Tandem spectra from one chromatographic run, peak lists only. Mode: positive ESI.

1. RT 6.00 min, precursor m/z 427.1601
377.1238=83.7
349.1287=87.8
335.1131=60.6
331.1498=64.9
331.1201=70.1
317.1389=77.1
317.1019=83.4
303.1232=75.6
299.1286=60.6
299.0920=63.5
289.1074=80.8
285.1487=51.4
285.1126=65.7
271.1297=59.4
271.0972=84.3
257.1183=85.9
257.0814=63.2
245.1170=57.4
243.1022=100.0
231.1021=69.1
229.1226=54.3
229.0870=69.7
227.1072=55.0
215.1068=72.5
213.0921=56.0
205.0862=53.3
203.1068=58.6
201.0910=65.9
197.0965=57.6
185.0966=52.5
175.0756=55.4
173.0964=73.9
167.0709=50.9
159.0807=67.2
109.0648=57.8
95.0494=58.0

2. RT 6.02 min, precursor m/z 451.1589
451.1535=100.0
433.1989=6.7
433.1478=9.1
419.1292=10.3
391.1339=8.7
383.1517=6.5
373.1686=7.1
373.1248=8.5
355.1579=9.0
345.1338=7.5
341.1397=7.5
327.1595=7.6
327.1236=9.4
313.1448=8.1
313.1075=7.7
309.1118=6.8
299.1289=8.7
285.1488=6.6
285.1123=8.5
267.1391=6.9
267.1028=6.9
257.1183=6.7
239.1072=6.6
229.0857=6.4
227.1070=6.4
225.1274=7.7
223.1136=7.3
211.1128=6.6
201.0925=6.6
175.0756=6.6
173.0961=7.3
159.0809=7.5
119.0859=7.5
111.0445=6.8
109.0651=8.0
95.0493=6.4

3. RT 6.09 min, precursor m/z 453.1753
453.1794=100.0
435.1616=11.3
421.1491=13.5
403.1358=14.3
389.1637=10.8
375.1431=18.4
371.1512=10.1
361.1274=14.9
357.1723=10.6
357.1328=16.5
347.1491=10.8
343.1517=12.3
343.1196=15.6
339.1599=13.7
329.1396=15.8
325.1080=11.4
315.1234=12.3
311.1282=14.4
297.1124=15.1
287.1278=13.3
283.1332=13.0
269.1178=13.5
259.1340=11.0
255.1024=13.7
253.1223=10.7
241.1236=10.8
227.1075=13.2
211.1120=11.1
197.0963=10.3
189.0909=10.6
175.0748=9.9
173.0965=12.1
163.0752=11.2
159.0802=10.4
123.0805=11.0
109.0651=10.3

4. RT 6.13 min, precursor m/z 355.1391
355.1348=100.0
337.1639=22.5
337.1266=26.3
323.1103=32.5
305.1366=23.4
305.1005=31.2
295.1163=21.7
291.1218=24.2
277.1422=29.4
277.1056=52.4
263.1265=22.9
263.0905=30.0
259.1319=35.2
259.0953=34.2
249.1112=29.8
245.1180=26.7
245.0803=31.2
235.0964=29.9
231.1380=25.2
231.1017=44.8
221.1165=22.5
217.1218=35.0
217.0863=54.8
203.1070=36.4
203.0703=28.1
199.1120=25.0
191.1068=24.9
189.0912=40.6
185.0959=21.2
175.0758=31.3
173.0962=28.4
161.0964=23.9
157.1012=23.7
147.0806=22.1
145.1015=24.3
109.0649=24.7

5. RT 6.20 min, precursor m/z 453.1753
453.1790=100.0
421.1528=16.8
403.1310=14.1
375.1441=15.9
357.1708=10.5
357.1334=17.7
343.1183=16.8
339.1220=10.7
329.1390=13.7
325.1074=10.7
315.1234=18.6
311.1285=16.8
301.1443=11.4
301.1079=16.3
297.1129=19.9
283.1329=11.3
283.0969=16.0
273.1124=10.5
269.1180=16.7
255.1015=10.5
241.1236=13.8
229.1227=12.4
227.1063=14.2
225.1276=11.7
215.1065=10.6
213.0922=11.0
211.1126=10.8
201.0914=13.0
199.1125=13.0
199.0752=10.2
163.0756=10.3
159.0804=10.5
153.0543=11.0
123.0805=11.1
109.0648=12.9
95.0494=11.2

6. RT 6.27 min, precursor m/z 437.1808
437.1851=100.0
419.1701=34.2
405.1609=23.9
405.1173=15.2
391.1764=15.8
387.1413=14.4
377.1651=14.8
359.1502=30.0
345.1353=16.7
341.1391=24.7
331.1553=15.3
327.1555=18.6
327.1288=18.7
313.1441=23.6
313.1079=16.9
309.1490=16.9
299.1284=26.0
295.1335=17.8
285.1134=19.6
281.1177=23.1
271.1325=21.9
267.1371=20.3
267.1025=14.9
257.1185=21.6
253.1227=22.2
243.1012=17.6
241.1232=14.4
239.1084=20.6
231.1014=14.8
213.0928=15.9
211.1120=21.8
199.1120=16.0
173.0962=17.8
159.0805=15.3
109.0648=15.0
93.0703=15.5

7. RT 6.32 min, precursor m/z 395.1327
395.1318=100.0
377.1594=8.0
363.1442=6.9
359.1491=5.1
349.1660=5.5
345.1346=7.0
335.1503=5.1
331.1545=8.3
317.1390=11.0
313.1441=4.8
303.1240=4.9
299.1283=9.0
289.1440=5.9
285.1487=5.7
285.1126=7.2
275.1287=5.5
271.1336=10.2
257.1175=7.2
253.1229=5.3
243.1384=5.2
243.1018=5.1
239.1079=4.4
229.1223=7.1
229.0867=4.7
215.1068=6.7
213.1278=4.5
211.1125=6.4
201.0909=5.9
199.1122=4.2
187.1121=4.6
185.0960=4.6
173.0965=5.9
171.1170=4.2
163.0754=4.1
159.0806=4.3
157.1014=4.3

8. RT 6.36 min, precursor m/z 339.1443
321.1706=52.0
321.1336=100.0
307.1181=57.7
303.1593=45.8
293.1392=49.6
289.1076=49.9
279.1238=68.5
275.1285=64.4
265.1080=36.6
261.1125=95.3
247.1330=38.1
247.0960=64.7
243.1019=56.2
233.1173=86.5
229.1221=35.5
229.0862=51.3
219.1016=85.1
215.1072=79.9
205.1225=50.8
205.0864=46.8
201.0910=84.7
191.1071=48.3
187.1118=58.2
187.0755=47.2
177.0911=45.6
175.1118=38.9
173.0963=83.8
161.0963=42.6
159.1170=38.9
159.0807=51.5
145.1012=47.7
133.1011=36.1
119.0857=39.5
109.0650=36.6
107.0856=36.9
105.0701=36.7

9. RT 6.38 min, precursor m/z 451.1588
433.1918=73.4
419.1353=100.0
415.3051=69.2
401.1664=68.5
373.1677=87.6
359.1514=61.4
355.1554=77.2
345.1340=62.2
341.1393=85.5
327.1594=77.7
327.1224=65.9
313.1439=75.1
313.1075=57.0
309.1484=46.3
309.1154=52.3
299.1286=53.0
295.1334=78.3
285.1487=50.4
285.1156=50.1
281.1540=53.3
269.1543=48.4
267.1389=52.7
267.1015=49.5
253.1236=72.4
241.1233=48.9
239.1075=63.1
227.1068=53.3
225.1284=53.7
215.1064=49.7
201.0910=54.2
199.1117=48.3
169.1017=51.3
167.0706=47.2
147.0803=53.7
135.0807=49.1
109.0649=78.3

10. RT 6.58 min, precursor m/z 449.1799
431.1662=82.8
417.1572=100.0
403.1752=39.6
389.1609=49.0
385.1650=42.5
371.1496=60.1
353.1753=40.5
353.1363=54.2
343.1541=42.1
329.1387=47.4
325.1437=53.2
311.1280=60.3
307.1335=37.7
293.1180=44.4
283.1332=41.2
269.1184=42.6
265.1228=40.3
255.1376=40.1
253.1226=40.2
251.1069=44.3
237.1279=40.6
227.1078=37.2
203.1073=40.8
173.0962=45.6
163.0760=41.0
161.0964=46.3
157.1016=41.1
147.0811=40.5
133.1015=38.1
111.0444=38.7
109.0646=55.5
107.0855=52.4
105.0701=37.5
95.0493=44.9
93.0701=40.7
83.0493=52.5

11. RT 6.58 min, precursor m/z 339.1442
339.1417=100.0
321.1696=18.7
321.1332=20.8
307.1183=24.0
293.1381=20.1
289.1071=21.2
279.1228=28.2
261.1487=14.6
261.1121=47.4
247.1328=16.1
247.0960=26.8
243.1385=17.0
243.1018=18.8
233.1174=33.1
229.1224=16.0
229.0862=22.9
219.1020=31.6
215.1071=28.7
205.1224=20.6
205.0859=18.4
201.0911=37.8
191.1069=24.0
187.1117=27.8
187.0758=20.6
177.0909=17.7
175.1119=15.6
173.0964=33.4
171.1168=15.1
159.1168=15.7
159.0806=24.2
157.1018=14.9
145.1014=23.0
135.0807=14.8
133.1014=17.6
131.0854=15.3
119.0856=18.6

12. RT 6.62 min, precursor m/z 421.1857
421.1889=100.0
403.1792=24.6
389.1654=20.5
389.1190=16.9
371.1504=14.4
361.1245=12.1
357.1707=17.3
343.1548=28.7
329.1391=15.6
325.1443=23.8
315.1598=16.2
311.1286=13.4
301.1440=14.1
297.1491=21.0
287.1288=12.9
283.1333=21.6
269.1543=15.0
269.1171=12.4
265.1230=14.8
257.1184=12.4
255.1377=17.3
255.1027=13.5
241.1217=13.1
227.1077=17.6
225.1281=12.7
223.1140=12.6
211.1123=14.9
199.1124=12.6
195.1174=13.1
169.1015=14.0
159.0806=13.6
157.1015=15.0
135.0805=15.8
119.0855=13.0
109.0649=13.2
107.0855=12.5

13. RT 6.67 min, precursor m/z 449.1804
449.1850=100.0
431.1640=11.5
417.1555=8.0
403.1750=6.3
399.1437=6.2
389.1617=6.7
387.1790=6.1
371.1491=9.5
353.1367=9.1
343.1547=7.8
339.1231=6.6
325.1442=7.7
311.1647=6.0
311.1280=7.6
293.1174=6.6
283.1343=6.3
279.1380=5.6
265.1230=6.0
255.1386=5.9
227.1073=5.9
225.1277=6.0
223.1125=6.6
211.1127=7.0
183.1172=5.8
175.0758=5.8
173.0963=6.2
161.0960=7.1
159.0809=5.8
151.0760=5.8
135.0808=5.8
133.1015=6.4
119.0857=6.2
109.0650=6.0
105.0702=5.7
95.0494=6.5
93.0701=6.5

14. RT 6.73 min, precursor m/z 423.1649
423.1626=100.0
405.1490=13.4
391.1359=12.7
345.1699=10.6
345.1328=16.2
331.1484=9.5
331.1201=9.8
327.1592=11.8
327.1225=12.7
317.1392=10.9
313.1439=13.7
313.1071=10.9
303.1221=9.4
299.1641=10.9
299.1277=14.5
285.1483=12.0
285.1130=10.5
271.1332=11.0
267.1384=9.9
267.1017=10.2
257.1175=13.5
253.1238=10.3
243.1375=9.4
241.1233=9.3
239.1072=9.7
229.1227=12.1
225.1272=9.6
225.0919=11.2
215.1074=11.8
211.1126=10.9
197.0965=9.9
189.0911=8.9
183.1168=9.9
173.0965=9.0
171.1168=10.4
109.0652=9.5

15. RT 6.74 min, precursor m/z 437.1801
419.1647=63.9
405.1608=59.6
391.1777=47.8
387.1429=60.5
377.1606=48.6
359.1501=100.0
345.1337=47.2
341.1388=76.0
331.1555=44.4
327.1601=43.2
327.1230=58.0
317.1393=49.3
313.1444=68.7
313.1078=48.0
299.1286=72.0
295.1335=50.6
285.1454=51.4
285.1169=50.0
281.1170=57.3
271.1335=63.6
267.1388=46.3
257.1168=51.4
253.1234=56.3
239.1084=59.8
229.1235=46.2
225.1282=47.8
215.1068=45.2
211.1118=50.3
201.0912=43.2
199.1119=45.7
197.0972=48.1
157.1013=42.7
109.0653=53.3
107.0855=48.8
95.0494=45.2
83.0493=43.4

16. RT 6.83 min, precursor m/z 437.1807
419.1633=47.4
405.1544=66.3
387.1422=62.3
377.1582=44.3
359.1497=87.8
345.1340=48.1
341.1391=69.5
331.1549=42.4
327.1238=61.1
317.1390=53.1
313.1441=88.0
309.1128=52.4
299.1285=100.0
295.1338=49.1
285.1128=50.7
281.1167=59.0
271.1333=55.5
267.1395=50.1
257.1175=53.9
253.1229=71.5
243.1027=43.5
239.1080=62.4
229.0867=44.5
227.1070=50.7
215.1068=52.7
213.0922=43.2
211.1131=50.6
199.1127=46.5
189.0912=43.3
177.0912=43.1
173.0961=46.7
157.1014=46.0
133.1014=47.0
123.0806=48.0
109.0648=45.7
95.0491=52.1

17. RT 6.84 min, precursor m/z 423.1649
423.1619=100.0
405.1913=8.5
391.1342=14.4
373.1701=10.3
373.1228=8.5
345.1698=13.4
345.1324=17.8
331.1560=8.9
327.1591=13.6
327.1216=9.5
317.1389=9.9
313.1434=12.9
303.1224=10.5
299.1639=10.1
299.1275=14.8
285.1480=12.7
285.1125=13.5
271.1327=12.4
267.1380=9.2
267.1036=9.1
257.1176=14.7
243.1380=8.6
243.1007=9.1
241.1235=8.4
239.1074=11.3
229.1226=8.6
225.1276=9.4
225.0928=9.7
215.1076=10.2
211.1125=9.3
199.1118=8.9
197.0962=8.6
189.0914=8.7
173.0960=10.2
159.0810=8.7
83.0495=8.7

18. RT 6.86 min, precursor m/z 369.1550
369.1518=100.0
351.1432=40.7
337.1285=46.1
319.1552=41.2
319.1180=56.1
309.1344=40.4
305.1391=35.4
291.1233=69.3
277.1075=54.1
273.1491=36.3
273.1129=56.4
263.1269=38.6
259.0970=54.5
249.1116=43.7
245.1180=49.8
231.1378=37.5
231.1021=82.7
217.1230=37.1
217.0868=59.0
215.1073=31.9
213.0912=40.3
203.1069=58.7
199.1122=32.4
189.0914=53.8
187.1118=38.4
175.1122=34.6
175.0759=32.3
173.0965=39.0
171.0802=33.1
161.0963=35.4
157.1016=40.8
145.1013=36.3
133.1012=32.1
121.0647=35.6
119.0857=37.0
109.0651=32.9

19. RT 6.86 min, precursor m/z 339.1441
339.1422=100.0
321.1692=22.2
321.1335=18.3
307.1180=30.1
303.1598=16.7
289.1076=20.1
279.1231=30.1
275.1643=20.6
275.1284=17.7
261.1487=20.1
261.1126=41.6
247.1330=20.7
247.0966=29.1
243.1387=18.5
243.1027=20.1
233.1179=29.9
229.1227=18.7
229.0868=27.6
219.1020=35.2
217.1224=16.5
215.1075=28.9
205.1225=19.3
205.0866=20.2
201.1278=19.8
201.0914=39.1
191.1069=24.3
187.1121=24.0
187.0757=18.0
177.0916=17.6
173.0966=29.1
159.1171=17.5
159.0808=28.0
145.1015=18.8
133.1014=17.0
131.0856=16.1
109.0649=18.4

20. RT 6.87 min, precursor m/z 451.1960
451.2001=100.0
433.1913=9.6
419.1826=9.6
419.1339=13.9
405.1935=10.4
401.1600=11.8
391.1808=10.6
373.1671=14.9
373.1231=10.3
359.1494=13.8
355.1573=13.2
341.1376=11.5
327.1590=12.8
323.1280=10.1
313.1454=12.7
313.1083=11.4
309.1488=9.7
299.1289=11.4
295.1329=12.9
285.1485=12.5
267.1385=12.1
253.1235=11.9
241.1234=10.0
239.1083=9.7
225.0923=10.3
197.0964=10.1
171.1173=9.5
169.1017=10.1
159.0809=10.8
147.0806=10.5
119.0861=9.5
109.0649=10.6
107.0858=13.1
105.0699=10.1
95.0492=10.1
83.0496=9.4

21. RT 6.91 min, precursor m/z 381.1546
381.1527=100.0
363.1819=16.6
363.1442=14.8
349.1289=18.8
345.1700=16.2
331.1547=15.8
331.1179=17.0
321.1341=15.0
317.1758=14.9
317.1395=14.9
303.1594=21.1
303.1233=27.6
289.1438=15.2
289.1075=16.6
285.1487=24.8
285.1129=16.8
275.1287=15.4
271.1331=17.5
271.0978=17.0
261.1123=15.9
257.1548=16.2
257.1173=21.0
243.1382=23.3
243.1022=23.6
229.1226=18.2
229.0862=16.3
225.0931=13.5
215.1069=20.9
201.1276=14.9
201.0913=22.2
199.1118=15.6
187.1116=16.8
173.0964=17.7
171.1170=15.6
159.1170=13.7
157.1014=15.3

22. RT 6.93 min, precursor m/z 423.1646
423.1612=100.0
405.1983=7.5
405.1442=9.4
391.1351=10.6
373.1682=8.2
373.1275=8.2
345.1691=7.7
345.1320=13.0
341.1734=7.3
331.1163=9.2
327.1581=12.6
327.1224=7.7
317.1368=7.7
313.1427=8.3
313.1065=7.6
303.1217=7.6
299.1267=9.5
285.1477=10.6
285.1113=12.3
271.1321=7.8
267.1395=7.6
257.1532=7.4
257.1187=8.3
253.1229=8.8
243.1018=9.7
239.1075=8.8
229.1221=8.1
225.1276=7.9
215.1076=7.8
211.1126=10.0
201.0911=7.5
197.0959=7.4
173.0963=8.0
171.1171=7.3
157.1014=8.2
109.0649=7.6

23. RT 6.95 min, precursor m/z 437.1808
437.1859=100.0
419.1653=12.5
405.2768=8.5
405.1541=10.9
387.1407=10.9
377.1609=8.5
359.1494=15.8
345.1344=9.9
341.1747=9.1
341.1397=10.6
331.1546=9.6
327.1604=9.6
327.1230=13.6
313.1442=13.0
299.1286=13.0
295.1335=9.8
285.1449=9.5
285.1127=10.2
281.1178=12.3
271.1337=8.6
257.1179=9.1
253.1242=9.1
243.1021=9.5
239.1082=9.8
229.1234=9.2
227.1075=9.3
215.1077=7.8
211.1128=10.0
199.1119=8.9
157.1014=7.8
135.0807=8.1
133.1013=7.6
123.0804=10.3
119.0857=7.7
109.0650=8.0
95.0493=8.8

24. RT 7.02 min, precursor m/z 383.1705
365.1586=56.9
351.1449=41.7
333.1342=69.1
323.1495=47.6
305.1388=89.3
291.1231=62.0
287.1282=96.3
277.1437=45.8
273.1465=45.0
273.1127=72.6
263.1275=42.2
259.1329=76.6
259.0970=58.8
255.1024=41.6
245.1175=100.0
241.1227=42.0
231.1380=54.0
231.1021=76.5
227.1073=81.4
217.1226=66.8
217.0869=51.1
213.0912=68.8
203.1072=53.3
201.1273=44.0
199.1114=53.3
189.0916=56.9
187.1122=47.6
185.0960=46.3
177.0911=40.1
175.1116=39.8
173.0966=49.6
171.1166=39.3
159.0807=45.9
157.1013=53.2
135.0806=44.4
119.0856=44.0

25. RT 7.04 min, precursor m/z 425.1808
407.1667=53.7
393.1544=60.6
375.1417=79.9
347.1496=96.5
333.1346=78.2
329.1764=46.4
329.1387=94.5
319.1550=49.7
315.1593=53.0
315.1230=78.1
311.1280=46.4
301.1439=69.2
287.1283=88.0
283.1339=53.7
273.1156=51.7
269.1176=76.7
259.1334=62.8
255.1021=68.8
245.1171=58.2
243.1389=47.1
241.1225=87.3
231.1015=47.9
227.1076=100.0
217.1222=54.8
215.1070=56.4
213.0911=55.8
199.1123=55.2
187.1121=58.1
185.0963=61.0
173.0965=46.8
171.1167=53.1
159.0806=49.0
157.1014=50.0
121.0646=46.9
109.0647=52.7
95.0492=55.0

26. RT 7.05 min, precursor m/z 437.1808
437.1854=100.0
419.1644=15.8
405.1563=12.1
387.1408=13.1
377.1599=9.1
359.1473=14.3
345.1353=12.7
341.1717=13.3
341.1407=13.6
331.1551=12.5
327.1600=10.3
327.1227=13.0
313.1438=15.7
299.1284=16.0
285.1124=12.4
281.1175=12.4
271.1334=9.9
267.1386=14.2
257.1177=12.0
255.1387=10.3
253.1239=12.8
243.1392=9.4
239.1439=8.9
239.1082=12.6
225.0926=10.0
215.1072=12.0
211.1125=9.5
201.0912=10.7
187.1127=9.1
173.0960=10.6
159.0808=11.1
157.1010=8.8
133.1015=9.6
123.0805=11.0
109.0648=13.1
83.0494=8.9

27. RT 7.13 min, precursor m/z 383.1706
365.1589=38.0
351.1431=61.7
333.1339=69.4
323.1496=42.3
319.1543=44.1
305.1390=100.0
291.1234=56.2
287.1285=82.0
277.1429=41.8
273.1127=59.8
263.1273=36.3
259.1331=78.2
259.0962=49.3
255.1016=52.5
245.1176=79.6
241.1227=48.5
231.1385=43.2
231.1017=57.0
227.1071=58.5
217.1226=61.9
217.0872=41.8
213.0918=54.6
203.1072=62.0
201.0912=36.5
199.1122=64.6
189.0914=47.5
185.0964=42.4
175.1126=36.3
175.0760=39.3
173.0965=51.2
171.1168=51.0
161.0962=40.7
157.1017=51.5
145.1015=36.6
133.1016=36.1
119.0856=42.5

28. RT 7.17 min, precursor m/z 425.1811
407.1655=54.1
393.1541=64.6
375.1423=64.5
347.1494=97.3
333.1342=75.7
329.1391=66.7
315.1594=46.3
315.1226=76.0
301.1440=64.0
297.1128=50.9
287.1281=100.0
283.1328=53.9
273.1125=71.2
269.1179=66.3
259.1334=62.3
255.1024=54.9
245.1169=55.7
241.1224=76.9
231.1017=47.8
227.1075=76.5
215.1072=50.3
213.0920=51.9
203.1063=50.5
201.0911=47.1
199.1120=55.0
189.0909=52.0
187.1120=47.5
185.0964=52.4
173.0962=46.4
145.1013=49.6
135.0804=56.7
123.0805=63.6
119.0854=57.1
109.0649=57.0
107.0856=45.0
105.0699=46.8

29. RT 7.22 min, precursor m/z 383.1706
383.1746=100.0
365.1604=45.0
351.1441=49.0
333.1338=48.2
323.1489=32.1
319.1539=38.4
315.1232=33.1
305.1391=80.7
291.1233=48.8
287.1645=32.6
287.1282=66.4
273.1125=73.1
259.1336=53.4
255.1024=39.3
245.1177=64.0
231.1386=39.4
231.1015=50.2
229.1232=32.1
227.1081=62.5
217.1226=43.5
217.0867=38.5
213.0919=42.6
203.1072=51.2
201.1274=36.8
199.1119=50.3
191.1067=34.1
189.0914=38.5
187.1112=34.3
185.0958=50.3
173.0964=37.6
171.1171=37.6
161.0961=33.6
157.1013=37.0
147.0807=34.4
145.1013=34.7
143.0855=32.5

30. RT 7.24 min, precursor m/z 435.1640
417.1960=60.1
403.1834=53.5
403.1303=52.9
385.1662=55.5
371.1885=50.3
357.1726=49.7
343.1518=40.9
339.1595=52.8
325.1443=45.9
311.1645=50.6
311.1288=40.3
297.1493=55.0
297.1135=42.3
291.1202=42.0
283.1690=38.2
283.1335=52.1
279.1383=44.7
269.1549=46.5
269.1182=41.8
255.1392=38.8
241.1239=42.9
237.1281=51.1
223.1125=39.6
201.0902=47.6
195.1169=38.5
173.0962=42.5
167.0027=100.0
157.1013=41.8
147.0806=39.3
145.1015=40.0
135.0809=44.4
123.0805=41.6
109.1012=39.3
109.0649=46.4
107.0858=45.7
93.0702=45.2

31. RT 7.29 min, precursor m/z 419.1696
419.1670=100.0
401.1997=7.5
401.1526=6.5
387.1418=7.1
383.1856=5.1
359.1480=6.8
355.1896=4.9
341.1720=6.4
341.1411=6.8
327.1222=5.5
323.1621=5.1
313.1434=6.6
309.1472=5.9
299.1631=4.7
295.1323=4.7
285.1486=5.6
281.1535=5.8
281.1171=4.8
267.1371=5.3
253.1240=5.9
239.1072=6.1
227.1064=5.2
225.1288=5.8
197.0955=5.1
185.0960=5.0
175.0757=5.3
169.1010=5.1
161.0958=6.4
157.1009=6.1
145.1011=5.2
109.0647=4.9
105.0702=5.6
97.0646=4.8
95.0493=5.6
93.0700=5.9
83.0492=5.2

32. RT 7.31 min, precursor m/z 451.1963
451.1998=100.0
433.1831=22.1
419.1786=17.8
401.1590=17.8
391.1748=13.6
373.1655=23.6
355.1543=20.3
341.1379=16.8
327.1599=15.8
313.1435=22.4
309.1490=14.2
299.1290=15.9
295.1335=18.7
285.1490=14.5
285.1140=12.9
271.1333=13.9
267.1382=12.4
267.1024=12.5
253.1238=18.1
225.1284=12.4
215.1070=12.4
199.1131=13.4
175.0756=12.5
173.0964=14.5
171.1169=16.6
157.1012=14.4
149.0966=12.2
145.1012=13.0
135.0804=14.2
133.1012=15.1
131.0859=12.4
123.0805=12.3
109.0651=13.9
107.0859=14.1
95.0493=14.1
93.0701=13.5

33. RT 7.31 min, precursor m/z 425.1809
425.1867=100.0
393.1534=22.8
375.1411=19.9
365.1624=15.7
347.1491=25.4
333.1334=21.9
329.1750=15.8
329.1382=23.5
315.1228=29.8
301.1439=18.9
301.1070=15.5
297.1492=15.1
297.1123=17.5
291.1230=14.7
287.1284=26.5
283.1328=19.6
273.1124=20.4
269.1174=20.1
259.1336=16.0
255.1024=19.9
245.1169=20.3
241.1227=23.8
231.1020=17.5
227.1074=23.0
217.1221=14.9
217.0877=14.6
215.1073=15.1
213.1284=15.1
213.0926=15.2
203.1067=16.5
199.1122=14.8
185.0965=16.1
173.0965=17.9
157.1015=17.3
123.0804=14.9
109.0649=16.4

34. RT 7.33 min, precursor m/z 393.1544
393.1523=100.0
375.1818=14.6
361.1682=10.6
361.1257=10.7
357.1701=8.5
343.1547=10.7
333.1704=8.8
333.1333=7.4
329.1750=9.9
315.1595=13.8
315.1230=9.5
301.1438=11.7
297.1494=12.7
287.1644=8.6
287.1284=9.4
283.1330=12.0
273.1473=8.9
273.1143=8.0
269.1535=12.3
269.1172=7.9
255.1385=14.9
255.1020=10.0
245.1181=7.2
241.1233=11.5
229.1230=8.4
227.1072=9.9
213.1272=9.6
213.0916=9.9
199.1121=9.7
189.0916=7.5
183.1165=8.4
171.1170=8.5
157.1014=10.3
145.1013=8.0
119.0857=8.8
109.0649=7.8

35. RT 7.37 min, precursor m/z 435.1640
417.1935=100.0
403.1833=64.0
403.1310=70.9
391.1740=57.7
385.1656=73.7
375.1413=57.9
371.1865=65.2
357.1693=80.6
357.1349=66.5
343.1543=57.2
339.1594=78.6
325.1441=70.3
315.1231=55.2
311.1643=75.2
297.1492=82.7
283.1329=63.0
269.1502=59.4
269.1179=71.2
265.1253=56.2
255.1388=63.0
255.1019=50.6
241.1231=71.2
237.1276=51.8
225.1281=50.8
199.1126=62.3
173.0968=64.2
161.0962=61.6
157.1015=54.0
147.0809=53.0
145.1013=49.7
135.0806=63.2
133.1013=55.1
123.0807=53.6
119.0858=69.1
107.0857=50.5
95.0491=54.9

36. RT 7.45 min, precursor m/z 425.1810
425.1853=100.0
393.1544=20.8
375.1427=19.2
365.1595=18.7
347.1489=33.8
333.1343=23.7
329.1751=18.0
329.1380=25.3
315.1593=18.8
315.1223=24.3
301.1440=23.4
301.1071=15.3
297.1119=14.9
287.1280=26.8
283.1332=17.4
273.1126=21.3
269.1178=27.0
255.1390=14.9
255.1024=20.8
245.1176=18.7
243.1377=15.5
241.1240=22.4
231.1019=17.0
227.1077=26.7
215.1071=18.9
213.0922=15.9
199.1123=17.1
189.0920=17.4
187.1119=18.1
177.0912=15.6
171.1168=15.0
157.1010=19.9
135.0805=17.4
119.0857=17.2
109.0649=16.1
107.0857=17.7

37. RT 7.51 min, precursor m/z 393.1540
393.1524=100.0
375.1811=12.7
361.1656=13.2
361.1250=10.1
347.1863=9.4
343.1545=12.8
333.1644=8.9
333.1357=9.1
329.1757=8.2
315.1594=18.9
315.1224=9.7
301.1445=12.6
297.1489=13.1
287.1644=7.5
287.1288=8.4
283.1330=10.6
273.1472=11.2
273.1169=10.0
269.1523=10.9
269.1209=9.8
255.1383=14.1
255.1019=12.1
245.1171=7.5
241.1229=8.1
227.1435=8.6
227.1073=9.0
213.1284=9.7
209.1331=7.2
199.1119=8.2
189.0910=8.8
187.1122=7.8
173.0959=8.2
157.1017=7.8
123.0804=7.6
119.0858=8.5
93.0701=7.3

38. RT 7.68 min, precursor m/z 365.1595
365.1578=100.0
347.1865=24.2
347.1481=15.5
333.1342=19.5
329.1748=13.3
319.1540=14.2
315.1592=12.4
305.1383=16.9
301.1801=14.1
287.1644=19.1
287.1284=22.0
277.1803=15.9
273.1491=15.4
273.1126=14.0
259.1698=15.0
259.1332=18.8
255.1388=16.2
245.1540=14.2
245.1177=18.2
241.1227=17.4
231.1019=14.1
227.1429=13.1
227.1068=23.0
217.1224=15.2
213.1269=14.7
213.0912=13.1
203.1067=13.4
199.1121=19.8
187.1120=12.3
185.1328=13.7
185.0964=15.2
173.0962=12.7
171.1169=17.6
157.1012=16.5
145.1013=13.0
119.0857=12.4

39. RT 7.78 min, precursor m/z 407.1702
407.1678=100.0
389.2029=9.1
389.1543=8.2
375.1401=13.9
357.1709=11.1
347.1483=9.0
329.1751=10.2
329.1384=15.1
315.1592=12.3
315.1226=7.9
311.1651=8.0
311.1277=8.1
301.1443=11.7
297.1492=11.9
297.1130=10.7
287.1284=8.7
283.1695=8.1
283.1331=10.9
269.1532=14.3
269.1219=10.8
255.1387=13.4
255.1028=9.3
241.1230=12.2
227.1075=11.4
225.1271=7.7
213.1275=8.5
199.1121=10.7
183.1166=8.7
173.0959=7.9
171.1172=9.2
157.1015=11.0
121.1011=7.6
119.0857=9.1
107.0857=8.6
95.0855=7.6
95.0494=8.2

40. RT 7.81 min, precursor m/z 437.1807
437.1778=100.0
405.1515=13.0
387.1859=8.8
359.1877=10.3
359.1504=8.9
341.1750=11.9
341.1379=7.7
327.1587=11.6
313.1800=7.5
313.1427=8.9
299.1635=9.3
299.1275=10.7
285.1124=8.2
281.1530=9.6
281.1167=7.5
271.1328=7.8
267.1387=8.5
257.1172=8.2
253.1243=8.9
239.1071=9.1
231.1011=7.4
227.1080=8.1
225.1279=8.7
185.0968=7.6
181.0856=7.3
171.1167=7.8
144.9875=26.8
135.0811=8.9
133.1015=8.2
131.0858=7.7
123.0803=7.5
113.0600=8.5
109.0648=8.8
107.0859=8.8
105.0701=8.7
95.0495=7.5

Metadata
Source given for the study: environmental samples
Mass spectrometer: Q Exactive
Study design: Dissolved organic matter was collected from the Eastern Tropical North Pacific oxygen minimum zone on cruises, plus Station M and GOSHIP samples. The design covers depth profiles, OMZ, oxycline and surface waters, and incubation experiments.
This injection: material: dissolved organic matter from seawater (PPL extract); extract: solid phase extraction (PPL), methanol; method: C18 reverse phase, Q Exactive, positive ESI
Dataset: Lab ETNP 2017 and 2018
Accession: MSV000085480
